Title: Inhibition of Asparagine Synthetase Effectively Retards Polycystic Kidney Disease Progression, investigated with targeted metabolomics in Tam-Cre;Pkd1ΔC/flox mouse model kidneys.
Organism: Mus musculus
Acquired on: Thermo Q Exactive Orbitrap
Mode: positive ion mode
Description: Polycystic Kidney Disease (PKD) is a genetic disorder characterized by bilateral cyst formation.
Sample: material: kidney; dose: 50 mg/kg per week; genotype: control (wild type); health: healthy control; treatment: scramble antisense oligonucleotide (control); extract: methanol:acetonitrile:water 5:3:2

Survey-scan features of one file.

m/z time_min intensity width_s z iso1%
355.155 0.62 3.0e5 2 - -
178.059 0.62 2.4e5 2 - -
219.083 0.62 1.5e5 2 - -
676.857 0.62 1.4e5 1 - -
320.868 0.62 1.4e5 2 - -
298.187 0.62 1.4e5 3 - -
456.843 0.62 1.3e5 2 - -
135.003 0.62 1.2e5 2 - -
388.856 0.62 1.0e5 1 - -
140.068 0.62 9.2e4 2 - -
728.793 0.62 7.4e4 1 - -
270.978 0.62 7.2e4 1 - -
660.806 0.62 6.7e4 1 - -
425.215 0.62 1.5e6 3 1 21
634.876 0.62 1.1e6 2 1 9
702.864 0.62 8.2e5 2 1 9
768.805 0.62 5.0e5 2 1 40
726.825 0.62 4.9e5 1 1 40
922.800 0.62 3.8e5 1 - -
246.181 0.62 3.6e5 2 - -
836.792 0.62 3.2e5 1 - -
156.042 0.62 3.0e5 2 - -
904.779 0.62 3.0e5 1 1 30
684.844 0.62 3.0e5 2 - -
624.843 0.62 2.7e5 1 - -
912.767 0.62 2.7e5 1 1 56
828.806 0.62 2.5e5 2 - -
752.831 0.62 2.2e5 1 - -
820.819 0.62 2.0e5 1 - -
906.826 0.62 1.8e5 2 - -
616.856 0.62 1.6e5 2 - -
896.792 0.62 1.5e5 1 - -
365.193 0.62 1.3e5 2 - -
803.301 0.62 1.2e5 1 - -
761.320 0.62 1.2e5 1 2 128
710.851 0.62 1.2e5 1 - -
207.051 0.62 1.1e5 2 - -
216.015 0.62 9.9e4 2 - -
209.078 0.62 9.6e4 2 - -
284.137 0.62 9.3e4 1 - -
524.831 0.62 9.2e4 2 - -
651.352 0.62 9.1e4 1 - -
91.980 0.62 7.7e4 2 - -
193.131 0.62 7.6e4 2 - -
122.058 0.62 7.4e4 2 - -
181.083 0.62 6.9e4 2 - -
498.901 0.62 1.9e6 2 1 8
294.939 0.62 1.8e6 2 1 5
718.838 0.62 1.7e6 2 1 11
175.119 0.62 1.6e6 3 1 7
566.889 0.62 1.5e6 2 1 10
802.799 0.62 1.5e6 2 1 21
441.189 0.62 1.2e6 2 1 23
786.825 0.62 1.2e6 2 1 15
870.787 0.62 9.6e5 2 1 24
854.812 0.62 7.7e5 1 1 13
674.811 0.62 6.2e5 2 1 45
776.792 0.62 6.1e5 2 1 36
954.748 0.62 6.0e5 1 1 37
700.818 0.62 5.9e5 2 - -
938.774 0.62 5.6e5 2 1 24
692.831 0.62 5.5e5 1 1 33
770.851 0.62 4.8e5 2 - -
852.767 0.62 4.5e5 1 1 65
658.837 0.62 4.4e5 2 1 28
792.766 0.62 4.3e5 1 1 54
844.780 0.62 4.1e5 1 1 47
860.754 0.62 4.1e5 1 - -
794.812 0.62 3.9e5 1 1 35
878.773 0.62 3.7e5 1 1 42
760.818 0.62 3.6e5 1 1 43
838.839 0.62 3.4e5 2 - -
632.830 0.62 3.1e5 2 1 38
894.747 0.62 2.9e5 1 1 79
309.125 0.62 2.5e5 2 - -
946.761 0.62 2.1e5 1 - -
108.949 0.62 2.1e5 1 - -
205.155 0.62 2.0e5 1 - -
709.306 0.62 2.0e5 1 - -
920.754 0.62 2.0e5 1 - -
862.800 0.62 2.0e5 1 - -
921.754 0.62 1.9e5 1 - -
962.735 0.62 1.6e5 1 - -
769.307 0.62 1.6e5 1 2 124
751.287 0.62 1.5e5 1 - -
743.300 0.62 1.5e5 1 - -
197.101 0.62 1.4e5 2 - -
853.268 0.62 1.4e5 1 - -
777.294 0.62 1.4e5 1 - -
930.787 0.62 1.4e5 1 - -
675.313 0.62 1.3e5 1 - -
811.288 0.62 1.3e5 1 - -
83.022 0.62 1.3e5 2 - -
837.295 0.62 1.3e5 1 - -
683.300 0.62 1.3e5 1 - -
701.319 0.62 1.2e5 1 - -
845.281 0.62 1.2e5 1 2 166
72.317 0.62 1.2e5 1 - -
66.538 0.62 1.1e5 1 - -
727.326 0.62 1.1e5 1 - -
735.313 0.62 1.1e5 1 - -
81.646 0.62 1.0e5 1 - -
592.818 0.62 1.0e5 2 - -
281.107 0.62 7.3e4 1 - -
682.798 0.63 1.9e6 1 1 17
546.823 0.63 1.9e6 1 1 10
614.811 0.63 1.8e6 1 - -
750.786 0.63 1.7e6 1 1 25
265.112 0.63 1.5e6 2 1 12
818.773 0.63 1.3e6 1 1 25
342.861 0.63 1.3e6 2 - -
124.923 0.63 1.3e6 2 - -
698.772 0.63 9.4e5 1 1 24
834.747 0.63 9.0e5 1 1 27
886.760 0.63 8.9e5 2 - -
766.760 0.63 8.8e5 1 1 29
708.805 0.63 8.0e5 2 1 45
494.810 0.63 7.9e5 1 - -
630.785 0.63 7.1e5 1 - -
716.792 0.63 6.7e5 1 1 54
902.735 0.63 6.6e5 1 - -
742.799 0.63 6.3e5 2 1 43
84.911 0.63 6.2e5 2 - -
784.779 0.63 5.9e5 1 1 47
724.779 0.63 5.1e5 1 - -
810.786 0.63 4.9e5 2 1 49
758.772 0.63 4.8e5 1 - -
690.785 0.63 4.3e5 1 1 61
192.910 0.63 4.2e5 1 - -
782.734 0.63 3.7e5 1 - -
868.740 0.63 3.7e5 1 1 40
640.817 0.63 3.7e5 1 - -
826.760 0.63 3.6e5 1 - -
616.808 0.63 3.6e5 1 - -
850.721 0.63 3.5e5 1 - -
714.746 0.63 3.4e5 1 - -
344.859 0.63 3.1e5 1 - -
648.804 0.63 3.1e5 1 1 49
928.741 0.63 3.0e5 1 1 30
970.722 0.63 2.9e5 1 - -
918.708 0.63 2.8e5 1 - -
656.791 0.63 2.7e5 1 - -
358.835 0.63 2.5e5 1 - -
800.753 0.63 2.5e5 1 - -
646.758 0.63 2.3e5 1 - -
632.783 0.63 2.2e5 1 - -
888.760 0.63 2.2e5 2 - -
564.795 0.63 2.1e5 1 - -
176.936 0.63 2.0e5 2 - -
904.734 0.63 1.9e5 1 - -
936.728 0.63 1.9e5 1 - -
578.771 0.63 1.6e5 1 - -
74.092 0.63 1.3e5 1 - -
667.326 0.63 1.3e5 1 - -
208.884 0.63 1.0e5 1 - -
786.281 0.63 8.5e4 1 - -
562.797 0.63 7.8e5 1 - -
247.165 0.63 7.4e5 1 - -
426.822 0.63 6.2e5 1 - -
206.886 0.63 5.9e5 1 - -
290.847 0.63 3.9e5 1 - -
151.626 0.63 2.9e5 1 - -
86.909 0.63 2.5e5 2 - -
496.807 0.63 2.1e5 1 - -
428.820 0.63 1.9e5 1 - -
784.732 0.63 1.8e5 1 - -
381.168 0.63 1.3e5 2 - -
150.977 0.63 8.9e4 2 - -
213.075 0.63 8.3e4 2 - -
185.990 0.64 1.2e6 1 - -
150.113 0.64 9.1e5 1 - -
345.078 0.64 2.9e5 1 - -
128.068 0.64 1.8e5 1 - -
179.128 0.64 1.2e5 1 - -
203.053 0.64 1.8e6 1 - -
169.058 0.64 1.2e6 1 - -
179.982 0.64 1.0e6 1 - -
122.081 0.64 5.3e5 2 - -
219.026 0.64 5.0e5 2 - -
105.104 0.64 3.5e5 1 - -
205.118 0.64 3.1e5 1 - -
389.132 0.64 2.8e5 1 - -
120.102 0.64 1.0e5 2 - -
427.088 0.65 1.6e6 2 - -
106.050 0.65 1.3e6 1 - -
443.063 0.65 1.1e6 1 - -
552.103 0.65 1.0e6 1 - -
221.018 0.65 9.9e5 1 - -
150.000 0.65 8.4e5 1 - -
546.126 0.65 8.4e5 1 - -
203.150 0.65 6.8e5 1 - -
488.074 0.65 6.7e5 1 - -
289.023 0.65 6.4e5 1 - -
420.015 0.65 6.3e5 1 - -
414.038 0.65 6.3e5 1 - -
219.134 0.65 4.0e5 1 - -
357.082 0.65 3.9e5 1 - -
224.027 0.65 3.8e5 1 - -
435.989 0.65 3.4e5 1 - -
165.976 0.65 3.4e5 1 - -
210.134 0.65 3.2e5 1 - -
241.031 0.65 1.6e5 1 - -
331.070 0.65 1.6e6 1 - -
399.129 0.65 1.4e6 1 - -
662.210 0.65 1.3e6 1 - -
655.136 0.65 1.2e6 1 - -
367.139 0.65 9.7e5 1 - -
267.041 0.65 8.9e5 1 - -
273.018 0.65 8.1e5 1 - -
198.053 0.65 8.0e5 2 - -
414.007 0.65 7.8e5 1 - -
489.115 0.65 7.2e5 2 - -
201.054 0.65 6.9e5 1 - -
546.096 0.65 6.0e5 1 - -
88.039 0.65 5.9e5 1 - -
177.032 0.65 5.8e5 1 - -
133.061 0.65 5.7e5 2 - -
456.085 0.65 5.6e5 1 - -
421.081 0.65 5.5e5 1 - -
591.108 0.65 5.3e5 1 - -
220.968 0.65 5.1e5 1 - -
559.117 0.65 4.7e5 1 - -
325.092 0.65 4.2e5 1 - -
163.110 0.65 4.0e5 1 - -
217.066 0.65 4.0e5 2 - -
466.092 0.65 3.4e5 1 - -
310.057 0.65 3.0e5 2 - -
103.039 0.65 2.8e5 1 - -
309.129 0.65 2.7e5 1 - -
447.068 0.65 2.3e5 2 - -
633.154 0.66 1.8e6 1 - -
84.045 0.66 1.7e6 1 - -
523.048 0.66 1.6e6 1 - -
214.051 0.66 1.6e6 1 - -
508.139 0.66 1.4e6 1 - -
259.108 0.66 1.4e6 1 - -
110.027 0.66 1.4e6 1 - -
202.078 0.66 1.3e6 12 - -
333.179 0.66 1.2e6 1 - -
273.075 0.66 1.2e6 1 - -
427.096 0.66 1.2e6 1 - -
383.125 0.66 9.7e5 1 - -
259.059 0.66 9.4e5 1 - -
215.070 0.66 8.5e5 1 - -
116.034 0.66 7.5e5 1 - -
648.119 0.66 7.1e5 1 - -
473.166 0.66 6.9e5 1 - -
517.070 0.66 6.7e5 1 - -
176.103 0.66 6.6e5 1 - -
178.071 0.66 6.5e5 1 - -
773.078 0.66 6.4e5 1 - -
539.022 0.66 6.3e5 1 - -
509.089 0.66 5.5e5 1 - -
905.167 0.66 5.5e5 1 - -
132.066 0.66 5.2e5 1 - -
758.170 0.66 4.9e5 1 - -
392.056 0.66 4.3e5 1 - -
323.145 0.66 3.9e5 1 - -
159.076 0.66 3.6e5 1 - -
160.097 0.66 3.6e5 2 - -
671.111 0.66 3.4e5 1 - -
425.044 0.66 2.3e5 2 - -
237.181 0.66 2.1e5 1 - -
185.070 0.66 1.8e5 1 - -
88.076 0.66 1.5e5 2 - -
389.180 0.66 1.5e6 1 - -
74.060 0.66 1.3e6 1 - -
501.066 0.66 1.2e6 1 - -
376.051 0.66 1.1e6 1 - -
284.080 0.66 1.0e6 1 - -
129.066 0.66 8.1e5 1 - -
164.092 0.66 6.6e5 1 - -
242.562 0.66 6.0e5 1 - -
133.074 0.66 4.6e5 1 - -
484.117 0.66 4.2e5 1 - -
205.068 0.66 3.5e5 1 - -
108.012 0.66 3.0e5 1 - -
195.003 0.66 2.5e5 2 - -
420.072 0.66 2.4e5 1 - -
159.113 0.66 1.6e5 2 - -
276.119 0.66 1.4e6 1 - -
324.059 0.66 8.4e5 1 - -
205.082 0.66 6.8e5 1 - -
122.027 0.66 6.1e5 1 - -
288.075 0.66 5.8e5 2 - -
247.058 0.66 5.1e5 1 - -
297.082 0.66 3.0e5 2 - -
245.061 0.66 2.8e5 3 - -
449.074 0.66 1.8e5 1 - -
789.131 0.67 1.1e6 1 - -
113.000 0.67 9.5e5 1 - -
212.043 0.67 4.4e5 5 - -
80.050 0.67 4.3e5 1 - -
365.105 0.67 2.9e5 1 - -
73.791 0.67 8.1e5 1 - -
159.051 0.67 7.5e5 1 - -
121.072 0.67 6.3e5 1 - -
143.082 0.67 5.4e5 1 - -
255.134 0.67 1.7e5 2 - -
144.102 0.68 1.4e6 1 - -
695.133 0.68 1.3e6 1 - -
170.065 0.68 6.1e5 1 - -
247.042 0.68 4.2e5 2 - -
136.061 0.68 2.4e5 2 - -
97.028 0.68 1.9e5 1 - -
161.092 0.68 1.6e5 2 - -
192.032 0.68 1.9e6 1 - -
322.107 0.68 1.7e6 1 - -
290.135 0.68 1.7e6 1 - -
179.048 0.68 1.7e6 1 - -
88.022 0.68 1.6e6 1 - -
202.180 0.68 1.5e6 1 - -
330.073 0.68 1.4e6 1 - -
113.035 0.68 1.4e6 1 - -
246.091 0.68 1.3e6 2 - -
318.191 0.68 1.3e6 1 - -
278.572 0.68 1.3e6 1 2 29
656.139 0.68 1.3e6 1 - -
325.043 0.68 1.3e6 6 - -
130.086 0.68 1.2e6 1 - -
186.106 0.68 1.2e6 1 - -
433.106 0.68 1.1e6 1 - -
145.050 0.68 1.1e6 1 - -
219.134 0.68 1.1e6 1 - -
112.112 0.68 1.1e6 1 - -
152.057 0.68 1.1e6 1 - -
165.055 0.68 1.1e6 1 - -
297.144 0.68 1.1e6 1 - -
696.117 0.68 1.0e6 1 - -
219.097 0.68 1.0e6 1 - -
241.155 0.68 9.7e5 1 - -
291.163 0.68 9.4e5 1 - -
146.092 0.68 9.0e5 1 - -
136.062 0.68 8.9e5 1 - -
247.129 0.68 8.4e5 1 - -
346.047 0.68 8.3e5 1 - -
260.160 0.68 8.3e5 1 - -
205.100 0.68 8.2e5 1 - -
276.181 0.68 8.1e5 1 - -
203.139 0.68 8.0e5 1 - -
245.077 0.68 7.8e5 1 - -
320.091 0.68 7.6e5 1 - -
298.097 0.68 7.5e5 1 - -
709.792 0.68 7.2e5 1 - -
133.061 0.68 6.9e5 1 - -
169.036 0.68 6.7e5 1 - -
205.120 0.68 6.6e5 1 - -
343.161 0.68 6.6e5 1 - -
233.059 0.68 6.5e5 1 - -
710.077 0.68 6.5e5 1 - -
180.102 0.68 6.2e5 1 - -
362.086 0.68 6.1e5 1 - -
133.032 0.68 5.9e5 1 - -
231.170 0.68 5.8e5 2 - -
233.149 0.68 5.7e5 1 - -
243.183 0.68 5.5e5 1 - -
174.149 0.68 5.3e5 1 - -
738.174 0.68 5.3e5 1 - -
175.108 0.68 5.1e5 2 - -
828.089 0.68 4.9e5 1 3 145
369.590 0.68 4.7e5 1 - -
188.116 0.68 4.5e5 1 - -
306.155 0.68 4.5e5 1 - -
246.145 0.68 4.4e5 1 - -
300.199 0.68 4.3e5 1 - -
115.050 0.68 4.2e5 1 - -
141.066 0.68 4.1e5 2 - -
194.118 0.68 3.7e5 1 - -
827.921 0.68 3.2e5 1 3 190
253.118 0.68 2.9e5 1 - -
144.065 0.68 2.9e5 4 - -
127.039 0.68 2.5e5 69 - -
173.092 0.68 2.4e5 1 - -
286.140 0.68 2.4e5 1 - -
306.130 0.68 2.2e5 1 - -
260.197 0.68 2.1e5 1 - -
181.108 0.68 2.1e5 1 - -
152.071 0.68 2.0e5 2 - -
450.058 0.68 1.7e5 4 - -
85.028 0.68 1.7e5 3 - -
114.055 0.68 1.4e5 7 - -
146.027 0.69 1.5e6 1 - -
195.123 0.69 1.2e6 2 - -
261.144 0.69 1.0e6 2 - -
120.081 0.69 7.2e5 1 - -
261.058 0.69 4.8e5 1 - -
208.064 0.69 4.0e5 1 - -
621.318 0.69 3.3e5 1 - -
82.537 0.69 2.9e5 1 - -
606.157 0.69 2.1e5 2 - -
164.054 0.69 2.1e5 2 - -
143.034 0.69 2.0e5 71 - -
255.232 0.69 1.9e5 68 - -
128.071 0.69 1.6e5 3 - -
205.097 0.69 1.2e6 2 - -
172.977 0.69 9.6e5 1 - -
110.020 0.69 8.7e5 2 - -
260.106 0.69 7.1e5 1 - -
90.526 0.69 5.4e5 1 - -
141.959 0.69 5.2e5 2 - -
